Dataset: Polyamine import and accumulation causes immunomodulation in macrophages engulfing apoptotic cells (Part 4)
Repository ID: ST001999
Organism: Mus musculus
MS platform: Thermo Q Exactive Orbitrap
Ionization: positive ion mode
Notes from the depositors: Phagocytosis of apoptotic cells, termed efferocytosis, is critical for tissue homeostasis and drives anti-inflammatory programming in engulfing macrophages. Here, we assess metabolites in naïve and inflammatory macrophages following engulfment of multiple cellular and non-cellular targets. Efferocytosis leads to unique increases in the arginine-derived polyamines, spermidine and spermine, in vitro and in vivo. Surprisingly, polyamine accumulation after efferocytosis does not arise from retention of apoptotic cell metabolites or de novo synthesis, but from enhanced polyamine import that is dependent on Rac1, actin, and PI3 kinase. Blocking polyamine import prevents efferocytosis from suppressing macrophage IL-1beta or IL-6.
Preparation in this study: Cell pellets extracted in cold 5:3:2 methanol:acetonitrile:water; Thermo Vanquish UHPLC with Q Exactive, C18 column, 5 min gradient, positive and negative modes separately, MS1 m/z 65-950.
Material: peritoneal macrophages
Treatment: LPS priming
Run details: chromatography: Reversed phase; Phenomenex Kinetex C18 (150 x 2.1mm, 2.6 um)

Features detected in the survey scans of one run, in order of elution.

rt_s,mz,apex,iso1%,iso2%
199,153.102,2.8e4,-,-
199,149.090,2.8e4,-,-
200,122.071,1.2e6,-,-
200,82.053,2.1e5,-,-
200,149.082,2.0e5,-,-
200,139.050,8.0e4,-,-
200,168.125,2.6e4,-,-
200,123.043,1.9e4,-,-
200,192.124,1.9e4,-,-
200,782.564,1.9e4,-,-
200,718.848,2.6e4,-,-
200,391.283,2.4e4,-,-
200,179.056,2.4e4,-,-
200,189.077,2.3e4,-,-
201,178.116,2.1e4,-,-
201,107.071,4.5e4,-,-
201,258.817,1.9e4,-,-
202,594.493,3.9e5,40,8
202,85.037,7.0e4,-,-
202,234.169,2.3e4,-,-
202,82.053,2.2e5,-,-
202,113.067,8.8e4,-,-
202,84.081,8.1e4,-,-
202,599.448,8.0e4,40,-
202,140.076,7.2e4,-,-
202,86.037,6.3e4,-,-
202,132.056,4.3e4,-,-
202,115.075,3.1e4,-,-
202,112.051,9.9e5,-,-
202,150.066,8.8e4,-,-
202,159.066,6.0e4,-,-
202,225.097,5.8e4,-,-
202,850.247,3.3e4,48,-
202,622.523,2.9e4,-,-
202,119.045,2.2e4,-,-
202,148.050,2.0e4,-,-
202,187.097,2.0e4,-,-
203,336.325,3.9e4,-,-
203,141.053,2.2e4,-,-
203,157.080,2.2e4,-,-
203,288.289,2.1e4,-,-
203,80.038,1.9e4,-,-
203,85.038,5.6e4,-,-
204,89.071,4.8e4,-,-
204,284.294,2.7e4,-,-
204,82.053,2.5e5,-,-
204,103.051,1.8e5,-,-
204,103.956,2.6e4,-,-
204,124.063,2.2e4,-,-
204,144.982,6.2e5,-,-
204,314.778,3.1e4,-,-
204,130.097,2.5e4,-,-
205,95.061,1.2e6,-,-
205,114.074,5.1e5,-,-
205,81.043,1.3e5,-,-
205,101.061,1.2e5,-,-
205,113.067,9.4e4,-,-
205,88.040,9.3e4,-,-
205,140.076,7.5e4,-,-
205,146.081,6.9e4,-,-
205,66.035,3.9e4,-,-
205,81.053,2.1e4,-,-
205,385.177,2.0e4,-,-
205,194.140,1.9e4,-,-
206,159.076,4.0e5,7,-
206,139.074,3.3e5,-,-
206,126.103,2.6e5,-,-
206,128.118,1.3e5,-,-
206,158.081,9.6e4,-,-
206,144.065,7.0e4,-,-
206,140.076,6.7e4,-,-
206,162.090,4.5e4,-,-
206,140.058,4.4e4,-,-
206,73.049,4.2e4,-,-
206,142.086,3.9e4,-,-
206,132.056,3.8e4,-,-
206,73.066,3.7e4,-,-
206,101.108,2.7e4,-,-
206,132.085,2.1e4,-,-
206,130.097,2.5e4,-,-
207,74.097,6.3e5,-,-
207,187.126,2.7e4,-,-
207,179.100,2.1e4,-,-
207,138.066,8.6e5,-,-
207,80.050,2.7e5,-,-
207,130.050,5.4e4,-,-
207,122.067,4.1e4,-,-
207,124.094,2.6e4,-,-
208,74.061,7.2e5,-,-
208,100.060,3.0e5,-,-
208,124.083,1.1e5,-,-
208,131.045,6.8e4,-,-
208,113.067,6.8e4,-,-
208,134.045,4.8e4,-,-
208,685.433,3.5e4,-,-
208,718.800,2.1e4,-,-
208,89.060,2.0e4,-,-
208,101.035,2.9e5,-,-
208,92.035,1.2e5,-,-
208,140.089,2.6e4,-,-
